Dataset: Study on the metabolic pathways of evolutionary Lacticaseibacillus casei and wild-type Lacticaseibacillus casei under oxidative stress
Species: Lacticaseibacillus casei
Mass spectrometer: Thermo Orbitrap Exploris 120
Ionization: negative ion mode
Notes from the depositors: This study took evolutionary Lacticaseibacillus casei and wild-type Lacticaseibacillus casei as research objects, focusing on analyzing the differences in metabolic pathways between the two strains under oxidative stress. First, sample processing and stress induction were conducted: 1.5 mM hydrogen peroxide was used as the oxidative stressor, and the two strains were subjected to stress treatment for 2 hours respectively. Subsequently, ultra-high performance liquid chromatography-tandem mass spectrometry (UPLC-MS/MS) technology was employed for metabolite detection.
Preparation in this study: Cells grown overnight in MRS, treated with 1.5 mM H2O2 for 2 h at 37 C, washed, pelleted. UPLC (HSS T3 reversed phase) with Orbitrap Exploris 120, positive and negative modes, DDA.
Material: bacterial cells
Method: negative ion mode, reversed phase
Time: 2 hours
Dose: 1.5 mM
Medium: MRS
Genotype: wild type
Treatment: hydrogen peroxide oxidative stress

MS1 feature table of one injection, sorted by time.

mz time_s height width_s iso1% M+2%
512.2112 70 7.2e5 2 - -
159.0300 70 6.6e5 12 - -
317.1464 70 5.6e5 4 - -
335.0619 70 5.1e5 4 - -
357.0687 70 4.5e5 1 - -
374.1206 70 4.5e5 3 - -
256.0940 70 2.9e6 3 16 -
467.1533 70 1.8e6 2 21 -
218.0671 70 1.8e6 4 - -
372.1046 70 1.0e6 3 - -
398.1317 70 8.2e5 1 - -
318.1672 70 7.6e5 2 - -
828.3017 70 6.4e5 3 - -
499.1798 70 4.7e5 1 - -
235.0725 70 2.4e6 2 11 -
345.1778 70 1.7e6 2 - -
317.0992 70 1.5e6 3 12 -
315.1675 70 9.1e5 3 - -
88.0404 70 8.9e5 3 - -
213.0882 70 8.3e5 2 - -
286.1886 70 4.9e5 1 - -
413.0035 70 4.5e5 2 - -
149.0457 71 8.0e5 25 - -
345.1415 71 6.0e5 7 - -
460.1688 71 5.3e5 3 - -
613.2588 71 4.3e5 4 - -
538.2613 71 1.0e6 2 31 -
780.2850 71 7.8e5 3 40 -
537.2779 71 7.2e5 2 - -
524.2472 71 7.1e5 2 22 -
390.1176 71 3.4e6 3 19 -
252.1467 71 1.7e6 3 14 -
403.1296 71 8.0e5 3 22 -
958.3764 71 5.2e5 4 68 -
607.2695 71 4.1e5 1 - -
492.2201 72 3.2e6 2 25 -
390.1063 72 2.4e6 2 - -
472.2039 72 2.2e6 3 21 -
392.0649 72 1.3e6 3 16 -
103.0401 72 1.0e6 3 - -
453.2103 72 9.0e5 2 - -
315.2039 72 8.2e5 3 - -
639.2058 72 7.8e5 2 - -
399.1522 72 6.6e5 2 - -
214.1087 72 6.4e5 3 - -
530.2359 72 6.0e5 2 46 -
298.1521 72 5.8e5 3 - -
470.1884 72 5.3e5 3 - -
601.2109 72 5.1e5 3 - -
297.0494 72 4.9e5 3 - -
594.2991 72 4.5e5 2 - -
244.1192 72 1.9e6 3 - -
190.0722 72 1.4e6 2 - -
360.1280 72 1.2e6 3 16 -
379.1361 72 9.8e5 2 - -
421.1830 72 9.5e5 3 - -
232.1192 72 9.5e5 4 - -
160.0616 72 7.3e5 2 - -
362.1467 72 6.4e5 3 - -
382.0362 72 5.2e5 4 - -
237.0882 72 3.4e6 3 15 -
298.0699 72 1.6e6 3 - -
330.1310 72 1.4e6 2 - -
300.1202 72 1.3e6 2 - -
195.0511 72 1.3e6 3 - -
355.1358 72 1.2e6 3 - -
288.1203 72 9.8e5 4 - -
407.1675 72 9.5e5 3 - -
552.2774 72 9.3e5 2 25 -
286.1046 72 9.0e5 2 - -
191.0562 72 7.8e5 3 - -
483.2208 72 7.7e5 2 - -
274.1303 72 7.7e5 3 - -
382.1359 72 7.3e5 4 - -
216.0879 72 5.6e5 2 - -
477.1544 72 5.1e5 3 - -
262.1299 72 4.9e5 3 - -
125.0245 72 4.6e5 7 - -
582.2164 72 4.6e5 3 - -
433.1574 72 4.4e5 2 - -
384.1526 72 4.2e5 3 - -
417.1507 72 4.1e5 2 - -
200.0565 72 1.3e6 3 - -
288.1567 72 1.2e6 3 - -
605.7593 72 7.9e5 2 38 -
245.0781 72 7.8e5 3 - -
616.2462 72 7.7e5 3 28 -
228.0990 72 7.5e5 3 - -
217.0465 72 6.0e5 2 - -
430.1942 72 5.8e5 2 - -
251.1040 72 4.1e5 3 - -
308.0989 73 1.8e6 3 - -
437.1782 73 1.0e6 2 - -
165.0406 73 9.2e5 3 - -
526.2999 73 7.6e5 4 30 -
491.1935 73 7.5e5 2 - -
100.0040 73 7.2e5 3 - -
471.2209 73 6.5e5 3 29 -
172.0617 73 5.2e5 2 - -
144.0303 73 2.8e6 3 8 -
361.1068 73 2.0e6 3 15 25
375.0259 73 1.2e6 4 19 -
193.0354 73 1.1e6 63 - -
324.0942 73 7.2e5 3 - -
406.1045 73 6.8e5 3 - -
279.0391 73 6.2e5 2 - -
310.1510 73 5.4e5 2 - -
391.1655 73 5.1e5 3 - -
349.1616 73 4.8e5 3 - -
186.0409 73 4.5e5 4 - -
197.0569 73 4.5e5 3 - -
306.1197 73 4.4e5 2 - -
358.1256 73 1.5e6 3 15 -
146.0459 73 9.6e5 4 - -
265.9889 73 8.3e5 4 - -
188.0567 73 7.1e5 4 - -
384.1888 73 5.1e5 3 - -
303.0834 73 5.1e5 3 - -
360.0990 73 4.8e5 3 - -
455.1938 73 4.0e5 4 - -
284.0256 73 8.8e5 4 - -
649.7437 73 6.1e5 4 71 -
346.1620 74 1.4e6 3 18 -
685.2798 74 1.2e6 6 35 -
680.3489 74 8.7e5 5 41 -
712.2915 74 5.2e5 6 - -
346.1257 74 4.1e5 3 - -
454.1931 74 1.4e6 5 - -
746.3582 74 6.8e5 3 25 -
294.1210 74 5.6e5 4 - -
88.9881 74 2.4e6 3 - -
387.1887 74 1.5e6 3 16 -
299.1152 74 6.5e5 3 - -
414.1996 74 5.4e5 4 - -
543.2059 75 1.1e6 3 21 -
338.1836 75 4.3e5 3 - -
327.1312 75 9.7e5 3 12 -
699.2964 75 6.2e5 6 - -
304.1517 75 1.6e6 3 15 -
485.2370 75 1.5e6 3 26 -
99.0452 75 4.9e5 3 - -
331.1625 76 8.9e5 6 - -
359.1573 76 3.4e6 3 14 -
230.1148 76 1.8e6 3 - -
187.0726 76 4.7e5 4 - -
203.1039 76 8.2e5 3 - -
89.0208 76 7.3e5 8 - -
213.0883 76 5.7e5 3 - -
235.0726 76 2.8e6 2 12 -
201.0883 77 1.3e6 3 9 -
111.0088 77 2.5e6 1 - -
119.0350 77 1.7e6 10 - -
415.1475 77 1.1e6 4 - -
318.1309 77 8.5e5 3 - -
611.2438 77 5.9e5 4 - -
344.0988 77 5.1e5 6 - -
201.1246 77 2.8e6 3 10 -
393.1880 77 6.5e5 4 24 -
228.0992 78 9.5e5 3 - -
251.0786 78 8.5e5 3 - -
268.0942 78 7.6e5 4 - -
597.2645 78 7.0e5 7 - -
288.1567 78 1.2e6 4 14 -
210.0886 79 7.7e5 6 - -
144.0667 79 1.6e6 3 7 -
129.0558 79 1.3e6 2 - -
260.1254 79 8.4e5 3 - -
345.1781 79 8.3e5 3 13 -
381.1892 79 5.9e5 4 - -
262.1298 79 4.3e5 6 - -
346.1619 79 7.5e5 3 - -
327.0771 79 7.5e5 3 - -
385.1366 79 7.2e5 4 - -
623.3276 79 4.7e5 4 - -
111.0088 79 2.5e6 5 - -
343.2350 79 6.3e5 3 24 -
247.0396 80 1.6e6 8 - -
182.0460 80 1.6e6 3 10 -
613.2592 80 1.2e6 4 33 -
443.1425 80 4.5e5 3 - -
72.9931 80 1.1e6 18 - -
485.2007 80 1.1e6 9 - -
514.1794 80 6.7e5 6 - -
244.1304 80 1.7e6 3 12 -
421.1829 80 1.1e6 4 15 -
318.1672 80 1.0e6 3 17 -
308.1385 80 5.4e5 3 - -
272.1617 81 1.7e6 3 15 -
188.0566 81 1.5e6 3 9 -
170.0460 81 8.4e5 3 - -
253.0931 81 4.4e5 3 - -
571.2374 81 2.6e6 5 28 6
91.0037 81 1.1e6 3 - -
301.1519 81 3.4e6 3 15 -
330.1673 81 2.6e6 3 11 -
258.1461 81 6.0e5 4 17 -
631.2045 81 1.4e6 6 - -
540.2427 81 9.6e5 8 - -
369.1416 82 2.9e6 5 - -
270.1097 82 1.0e6 4 - -
329.1832 82 7.5e5 3 14 -
367.1722 82 6.4e5 3 20 -
98.0248 82 9.1e5 3 - -
200.0566 82 4.1e5 4 - -
101.0244 82 3.2e6 16 - -
91.0037 82 1.1e6 2 - -
160.0253 82 7.5e5 4 - -
632.2078 82 4.7e5 5 - -
339.1312 82 4.5e5 4 - -
430.1944 82 4.2e5 5 25 -
274.1410 83 2.7e6 4 13 -
316.1516 83 1.2e6 3 - -
370.1456 83 4.8e5 4 - -
364.1630 83 4.0e5 3 - -
483.2211 83 1.5e6 6 - -
944.4085 83 4.3e5 5 46 -
566.2584 83 1.6e6 9 31 -
325.1076 83 1.6e6 9 15 -
267.0657 83 8.0e5 3 11 -
205.0355 83 2.6e6 5 9 -
184.0617 83 5.4e5 4 - -
556.2377 84 1.9e6 5 28 7
300.1203 84 5.8e5 4 25 -
765.3910 84 1.2e6 8 40 -
359.1572 84 1.1e6 4 15 -
288.1227 84 8.0e5 4 13 30
352.1150 84 7.3e5 3 20 -
298.1522 85 1.3e6 3 16 -
304.1516 85 2.0e6 3 14 -
188.9493 85 4.6e5 49 - -
355.1987 85 8.7e5 4 - -
387.2249 85 7.1e5 4 18 -
278.1149 85 4.1e5 3 - -
245.1144 86 4.3e5 4 - -
119.0350 86 1.2e6 3 7 -
318.1573 86 5.7e5 4 - -
332.1464 87 6.2e5 3 - -
71.0138 87 1.1e6 9 - -
89.0207 87 6.6e5 6 - -
461.1891 87 5.2e5 3 19 -
204.0878 87 4.9e5 3 - -
428.1787 87 8.3e5 6 - -
643.2338 87 6.7e5 6 28 -
201.1246 87 6.7e5 3 - -
524.2479 87 6.2e5 6 25 -
611.2434 87 5.8e5 4 29 -
528.2428 88 8.5e5 6 23 -
346.1619 88 5.2e5 4 16 -
117.0194 88 1.5e6 1 - -
142.0510 88 1.4e6 4 7 -
257.0780 88 5.9e5 4 15 -
852.3976 88 5.0e5 8 37 -
351.1440 88 4.5e5 4 20 33
302.1359 89 1.9e6 4 - -
357.1416 89 2.1e6 5 16 -
870.3604 89 7.7e5 8 - -
393.1184 89 4.7e5 4 15 -
288.1566 89 5.5e5 3 17 -
767.3690 90 7.6e5 6 38 10
363.1773 90 5.1e5 4 17 -
324.1203 90 5.1e5 4 14 -
283.0686 90 3.3e6 4 11 -
421.1829 90 8.4e5 5 - -
267.0987 90 8.2e5 3 17 -
373.1729 90 7.1e5 5 17 -
871.3634 90 4.1e5 8 26 -
431.1786 90 4.1e5 4 - -
327.1311 90 1.6e6 4 18 -
345.1779 91 4.8e5 4 - -
391.1358 91 5.2e5 4 22 -
231.0987 91 5.0e5 4 17 -
117.0194 92 1.6e6 10 - -
598.2480 92 1.6e6 8 27 8
438.2108 92 8.8e5 8 20 -
441.2104 92 6.5e5 5 22 -
187.1089 92 2.3e6 3 8 -
328.1152 92 1.9e6 4 13 -
270.1096 92 4.4e5 4 - -
249.1358 92 1.7e6 4 13 -
628.2585 93 1.9e6 8 - -
119.0350 93 1.1e6 7 - -
349.1616 93 6.0e5 4 18 -
497.2005 93 4.0e5 7 29 -
346.1618 94 6.9e5 3 13 -
175.0613 94 5.7e5 3 - -
243.0623 94 4.2e5 6 - -
585.2463 94 1.3e6 8 - -
274.1409 94 1.1e6 4 15 -
294.1097 94 9.9e5 4 13 -
102.9488 94 4.5e5 21 - -
335.1461 95 6.0e5 3 16 -
624.2755 95 4.4e5 5 - -
145.0507 95 4.2e5 5 - -
312.1203 95 1.5e6 5 - -
357.1779 95 4.2e5 9 - -
369.1415 95 3.0e6 7 16 3
587.2521 95 4.7e5 10 - -
129.0194 96 3.5e6 5 - -
71.0138 96 8.8e5 2 - -
292.1668 96 4.4e5 3 - -
96.9696 97 3.4e6 2 - -
235.9262 97 1.2e6 49 5 -
202.0722 97 1.2e6 4 9 -
373.1728 97 1.0e6 4 17 -
85.0295 97 6.2e5 5 - -
725.3228 97 4.4e5 7 - -
353.1466 97 9.9e5 5 19 -
71.0138 97 9.2e5 2 - -
102.0197 98 5.6e5 5 - -
343.1986 98 8.9e5 3 17 -
554.3059 98 7.7e5 6 27 -
96.9696 98 3.0e6 10 - -
586.2488 98 1.7e6 11 - -
91.0037 98 1.2e6 37 - -
251.1038 98 9.8e5 3 12 -
71.0138 98 9.0e5 4 - -
280.1071 98 6.2e5 3 10 31
344.1826 99 1.1e6 3 12 -
327.1303 99 4.2e5 4 15 -
119.0350 100 1.0e6 5 - -
117.0193 100 1.2e6 6 - -
445.1938 100 4.8e5 4 - -
315.1675 101 1.3e6 4 17 -
332.1464 101 1.5e6 4 16 -
254.1623 101 5.0e5 4 - -
441.2104 102 1.0e6 5 19 -
366.1306 102 9.5e5 3 18 -
398.2045 102 8.0e5 5 18 -
302.1358 102 1.8e6 6 16 -
89.0211 103 4.6e5 10 - -
499.2160 103 7.4e5 4 - -
374.1569 103 4.2e5 4 18 -
131.0350 104 1.9e6 5 6 -
180.0667 104 1.8e6 3 10 -
428.2151 104 7.5e5 5 24 -
257.0780 104 7.5e5 4 14 -
112.9862 104 6.4e5 2 - -
623.2798 104 4.2e5 11 - -
293.0548 104 4.3e5 5 - -
410.1686 104 5.9e5 7 21 -
101.0244 105 2.6e6 28 - -
188.0929 105 1.0e6 4 12 -
71.0139 105 7.8e5 3 - -
281.1144 105 1.3e6 3 11 16
515.1634 105 1.2e6 6 24 -
316.1516 105 7.5e5 4 19 -
117.0194 105 1.1e6 3 - -
426.1631 105 1.6e6 8 21 -
249.0882 105 1.0e6 4 14 -
292.1305 105 9.0e5 3 15 -
219.0776 105 6.0e5 4 13 -
258.1460 105 5.4e5 3 16 -
115.0401 106 1.1e6 1 - -
282.1096 107 1.6e6 6 - -
267.0987 107 5.0e5 3 13 -
115.0401 107 1.2e6 5 - -
629.2613 107 1.0e6 10 39 -
119.0350 107 9.2e5 5 - -
351.0598 107 1.1e6 12 14 -
71.0138 107 8.4e5 3 - -
117.0193 108 1.1e6 5 - -
294.1097 108 4.4e5 3 - -
274.1409 108 1.1e6 4 13 -
96.9696 109 2.3e6 3 - -
349.1616 109 5.4e5 6 - -
295.0937 109 9.3e5 8 - -
71.0138 110 7.7e5 27 - -
259.0758 110 1.1e6 4 12 6
341.1828 110 5.3e5 4 - -
330.1671 110 4.4e5 4 - -
245.1143 111 2.1e6 4 10 -
315.0657 111 4.3e5 4 16 -
72.9931 111 7.0e5 5 - -
112.9856 111 6.7e5 4 - -
119.0350 112 8.4e5 3 - -
361.1729 112 5.6e5 3 19 -
480.1737 112 5.1e5 3 23 -
360.1412 112 5.0e5 4 15 -
483.2210 112 1.6e6 16 23 5
423.1521 112 9.2e5 3 21 -
296.1001 112 7.4e5 4 15 -
331.1623 112 6.0e5 4 13 -
416.1788 113 5.1e5 4 18 -
316.1879 113 4.3e5 3 21 -
315.1675 113 4.7e5 6 - -
157.0619 113 5.9e5 4 8 -
290.1148 114 1.3e6 4 19 -
309.1095 114 6.7e5 3 - -
332.1465 114 5.4e5 4 14 -
359.1572 114 4.4e5 5 19 -
806.8285 114 4.2e5 11 82 -
119.0350 114 8.5e5 9 - -
345.1778 115 2.5e6 3 14 3
274.1409 115 1.4e6 4 13 -
117.0194 116 1.0e6 4 - -
295.0937 116 6.3e5 4 - -
207.9313 116 4.7e5 44 - -
89.0265 117 9.9e5 1 - -
279.0988 117 8.8e5 3 16 -
301.1518 117 6.1e5 6 - -
